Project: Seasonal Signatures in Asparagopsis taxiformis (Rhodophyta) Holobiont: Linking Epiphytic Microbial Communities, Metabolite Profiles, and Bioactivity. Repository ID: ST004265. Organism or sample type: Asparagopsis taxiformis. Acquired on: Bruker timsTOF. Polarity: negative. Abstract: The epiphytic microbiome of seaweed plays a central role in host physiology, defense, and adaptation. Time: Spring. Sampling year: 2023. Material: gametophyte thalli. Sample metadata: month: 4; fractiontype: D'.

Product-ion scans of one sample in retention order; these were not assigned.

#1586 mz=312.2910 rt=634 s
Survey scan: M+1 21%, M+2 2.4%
#mz,Height
264.271,0.28
265.274,0.19
266.287,0.17
292.892,0.16
312.289,1.00

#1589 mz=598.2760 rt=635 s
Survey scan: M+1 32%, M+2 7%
#mz,Height
126.905,0.12
533.351,1.00
534.355,0.47
535.346,0.29

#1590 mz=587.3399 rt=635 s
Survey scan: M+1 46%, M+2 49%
#mz,Height
110.978,0.17
112.985,0.35
114.932,0.20
253.219,0.16
255.232,0.87
256.237,0.34
533.353,1.00
534.357,0.37
569.224,0.18

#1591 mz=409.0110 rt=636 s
#mz,Height
135.944,0.35
389.257,1.00
390.257,0.38
392.257,0.31
407.266,0.58

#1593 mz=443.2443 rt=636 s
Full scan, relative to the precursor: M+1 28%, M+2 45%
#mz,Height
112.986,0.42
359.156,0.36
360.151,0.34
365.165,1.00

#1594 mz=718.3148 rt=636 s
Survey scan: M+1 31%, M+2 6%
#mz,Height
140.037,0.01
282.982,0.02
302.986,0.02
312.291,1.00
313.295,0.23
314.300,0.02
514.270,0.01
551.934,0.01
567.805,0.01
578.269,0.02
598.275,0.02

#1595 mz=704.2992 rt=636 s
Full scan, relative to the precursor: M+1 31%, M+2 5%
#mz,Height
126.904,0.04
227.202,0.04
312.291,0.31
313.288,0.03
313.298,0.10
641.572,0.16
642.574,1.00
643.576,0.54
644.581,0.18
645.570,0.04

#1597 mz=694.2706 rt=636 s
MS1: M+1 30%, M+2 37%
#mz,Height
126.904,1.00
171.140,0.27
218.830,0.30

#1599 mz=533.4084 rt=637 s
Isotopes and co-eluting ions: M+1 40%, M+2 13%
#mz,Height
219.087,0.02
457.351,0.02
473.385,1.00
474.387,0.39
475.385,0.08

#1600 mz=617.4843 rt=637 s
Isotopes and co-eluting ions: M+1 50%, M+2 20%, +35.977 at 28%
#mz,Height
126.905,0.09
141.018,0.07
287.218,0.07
363.185,0.91
363.449,0.09
364.188,0.24
531.374,1.00
532.377,0.30
570.515,0.07
589.477,0.09
601.416,0.08
601.451,0.84
602.454,0.60
603.451,0.10
617.481,0.33

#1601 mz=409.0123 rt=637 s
#mz,Height
311.297,0.51
389.254,0.79
390.258,1.00

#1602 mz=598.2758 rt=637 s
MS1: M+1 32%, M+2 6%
#mz,Height
126.906,0.11
282.980,0.07
533.353,1.00
534.351,0.56
535.355,0.19
536.351,0.09

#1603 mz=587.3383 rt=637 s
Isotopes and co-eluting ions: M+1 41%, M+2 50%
#mz,Height
112.985,1.00
255.234,0.83
533.354,0.80
534.356,0.42

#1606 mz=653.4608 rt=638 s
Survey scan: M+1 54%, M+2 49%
#mz,Height
112.984,0.59
116.928,1.00
118.991,0.49
126.905,0.64
325.245,0.55
653.470,1.00

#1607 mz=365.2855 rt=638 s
#mz,Height
219.089,0.43
269.249,0.19
289.169,0.36
305.198,1.00
306.202,0.31
307.193,0.11
365.285,0.47

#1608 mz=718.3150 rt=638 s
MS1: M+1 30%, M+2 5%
#mz,Height
282.981,0.01
312.265,0.02
312.291,1.00
313.295,0.20
514.273,0.03
534.277,0.01
562.147,0.01
578.268,0.03
598.275,0.02

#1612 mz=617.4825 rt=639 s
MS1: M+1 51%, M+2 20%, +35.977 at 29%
#mz,Height
126.905,0.06
363.186,0.84
364.187,0.34
365.175,0.09
401.115,0.06
488.387,0.06
531.374,1.00
532.352,0.06
532.378,0.25
570.511,0.06
601.450,0.65
602.451,0.58
603.453,0.14
617.484,0.26

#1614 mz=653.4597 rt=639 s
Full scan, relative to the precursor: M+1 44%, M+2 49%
#mz,Height
112.986,1.00
162.985,0.17
175.120,0.07
312.290,0.10
437.242,0.08

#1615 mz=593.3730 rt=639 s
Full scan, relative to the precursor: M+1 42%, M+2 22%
#mz,Height
107.022,0.10
116.929,0.39
117.931,0.11
161.100,0.66
162.101,0.15
531.370,0.10
533.352,1.00
534.354,0.44
535.340,0.11
535.353,0.10

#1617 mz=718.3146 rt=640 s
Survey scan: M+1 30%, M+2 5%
#mz,Height
302.991,0.01
312.291,1.00
313.296,0.18
314.298,0.03
423.025,0.02
514.272,0.02
534.259,0.01
544.256,0.01
546.308,0.01
578.268,0.04
598.278,0.02

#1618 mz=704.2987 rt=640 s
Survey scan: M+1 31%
#mz,Height
126.905,0.03
312.292,0.31
553.386,0.03
641.572,0.12
642.543,0.06
642.576,1.00
643.576,0.46
644.574,0.16

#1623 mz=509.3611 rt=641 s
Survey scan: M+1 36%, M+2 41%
#mz,Height
509.263,1.00

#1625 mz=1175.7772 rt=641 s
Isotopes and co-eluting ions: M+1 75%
#mz,Height
126.906,0.26
1175.780,1.00

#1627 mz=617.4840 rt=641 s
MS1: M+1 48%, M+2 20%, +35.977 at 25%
#mz,Height
126.906,0.10
143.070,0.12
363.185,0.94
364.184,0.29
381.199,0.06
531.374,0.88
532.376,0.48
533.376,0.08
601.453,1.00
602.454,0.38
603.445,0.12
617.485,0.30

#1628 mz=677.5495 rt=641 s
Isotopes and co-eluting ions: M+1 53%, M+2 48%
#mz,Height
126.905,1.00

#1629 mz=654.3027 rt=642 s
#mz,Height
112.986,1.00
118.933,0.04
118.995,0.04
125.098,0.04
126.904,0.08
162.982,0.10
499.355,0.04
591.335,0.04

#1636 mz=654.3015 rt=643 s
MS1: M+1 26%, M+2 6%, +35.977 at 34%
#mz,Height
112.986,1.00
118.993,0.71
162.983,0.99
312.291,0.29
410.285,0.08

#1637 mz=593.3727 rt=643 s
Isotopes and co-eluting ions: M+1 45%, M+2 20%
#mz,Height
116.929,0.39
117.928,0.09
126.904,0.09
161.101,0.37
533.353,1.00
534.356,0.28
535.351,0.10

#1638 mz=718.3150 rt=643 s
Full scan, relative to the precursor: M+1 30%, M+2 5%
#mz,Height
312.291,1.00
313.294,0.20
314.298,0.02
578.266,0.03
598.270,0.01

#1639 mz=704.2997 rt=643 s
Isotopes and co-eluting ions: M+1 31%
#mz,Height
126.906,0.04
227.201,0.03
312.291,0.22
313.289,0.04
313.298,0.04
641.573,0.12
642.575,1.00
643.576,0.40
644.578,0.10

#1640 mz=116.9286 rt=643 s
#mz,Height
100.279,0.02
100.926,0.51
116.929,1.00

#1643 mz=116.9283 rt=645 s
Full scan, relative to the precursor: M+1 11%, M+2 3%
#mz,Height
100.926,0.43
116.929,1.00

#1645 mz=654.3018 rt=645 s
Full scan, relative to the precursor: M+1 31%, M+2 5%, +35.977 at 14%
#mz,Height
112.985,0.12
114.999,0.02
118.926,0.02
118.993,0.51
119.997,0.02
126.906,0.02
155.009,0.02
161.100,0.02
162.982,1.00
175.020,0.03
312.258,0.02
312.291,0.33
313.293,0.04
535.309,0.02

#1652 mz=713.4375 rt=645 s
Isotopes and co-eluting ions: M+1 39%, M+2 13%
#mz,Height
669.604,0.18
713.439,1.00

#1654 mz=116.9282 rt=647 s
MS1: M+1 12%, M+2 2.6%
#mz,Height
100.925,0.44
116.929,1.00

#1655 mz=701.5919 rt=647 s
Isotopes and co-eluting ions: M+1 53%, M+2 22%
#mz,Height
312.290,0.14
456.266,0.01
476.276,0.02
477.280,0.02
478.280,0.01
516.290,0.01
555.238,0.01
641.526,0.01
641.571,1.00
642.351,0.01
642.519,0.01
642.575,0.50
642.643,0.02
643.578,0.14
643.704,0.01
644.570,0.01

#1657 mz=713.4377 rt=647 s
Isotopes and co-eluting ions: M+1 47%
#mz,Height
281.251,0.06
363.124,0.11
669.619,0.07
713.436,1.00

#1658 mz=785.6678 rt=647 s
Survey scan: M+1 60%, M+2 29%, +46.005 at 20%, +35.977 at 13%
#mz,Height
116.929,0.10
126.904,0.20
235.083,0.10
281.248,0.12
531.371,0.45
532.365,0.21
699.559,0.09
769.641,0.10
770.636,0.11
785.674,1.00

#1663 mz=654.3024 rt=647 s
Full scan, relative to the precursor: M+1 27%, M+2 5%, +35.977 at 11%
#mz,Height
112.986,0.10
116.926,0.03
117.929,0.03
118.993,0.48
162.983,1.00
165.012,0.03
312.292,0.35
313.285,0.06
313.291,0.06
430.293,0.03
437.254,0.03
534.303,0.03

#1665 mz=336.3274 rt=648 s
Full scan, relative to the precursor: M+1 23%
#mz,Height
140.497,0.04
336.328,1.00

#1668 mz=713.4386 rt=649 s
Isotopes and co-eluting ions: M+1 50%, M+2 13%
#mz,Height
126.906,0.20
311.067,0.14
649.382,0.15
713.437,1.00

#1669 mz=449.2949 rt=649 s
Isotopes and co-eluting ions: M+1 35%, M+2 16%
#mz,Height
363.185,1.00
364.183,0.17
365.184,0.07
433.266,0.52
434.266,0.15

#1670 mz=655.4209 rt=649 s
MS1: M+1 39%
#mz,Height
118.993,0.64
162.983,1.00
163.988,0.16
277.179,0.12
312.280,0.11
312.292,0.38
625.458,0.07
655.422,0.50

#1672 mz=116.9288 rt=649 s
#mz,Height
100.926,0.52
116.929,1.00

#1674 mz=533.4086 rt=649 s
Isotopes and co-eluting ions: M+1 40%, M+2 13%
#mz,Height
219.088,0.02
387.273,0.01
473.385,1.00
474.387,0.37
475.385,0.07

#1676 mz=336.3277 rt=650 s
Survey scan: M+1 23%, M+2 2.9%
#mz,Height
336.327,1.00

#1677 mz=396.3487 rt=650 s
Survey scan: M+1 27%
#mz,Height
336.324,1.00

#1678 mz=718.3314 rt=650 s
#mz,Height
282.983,0.01
312.291,1.00
313.294,0.20
578.268,0.02
598.275,0.01

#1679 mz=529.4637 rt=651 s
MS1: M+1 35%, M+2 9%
#mz,Height
527.448,0.18
529.466,1.00

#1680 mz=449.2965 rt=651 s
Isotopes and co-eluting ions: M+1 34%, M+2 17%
#mz,Height
363.185,1.00
364.187,0.27
365.183,0.19
412.827,0.06
433.261,0.66
434.269,0.16
435.265,0.15

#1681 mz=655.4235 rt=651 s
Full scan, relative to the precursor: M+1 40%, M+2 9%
#mz,Height
112.986,0.13
118.992,0.46
162.983,0.85
171.005,0.20
189.019,0.30
311.870,0.11
312.291,1.00
313.296,0.17
409.894,0.11
485.312,0.12
618.489,0.11
655.422,0.68
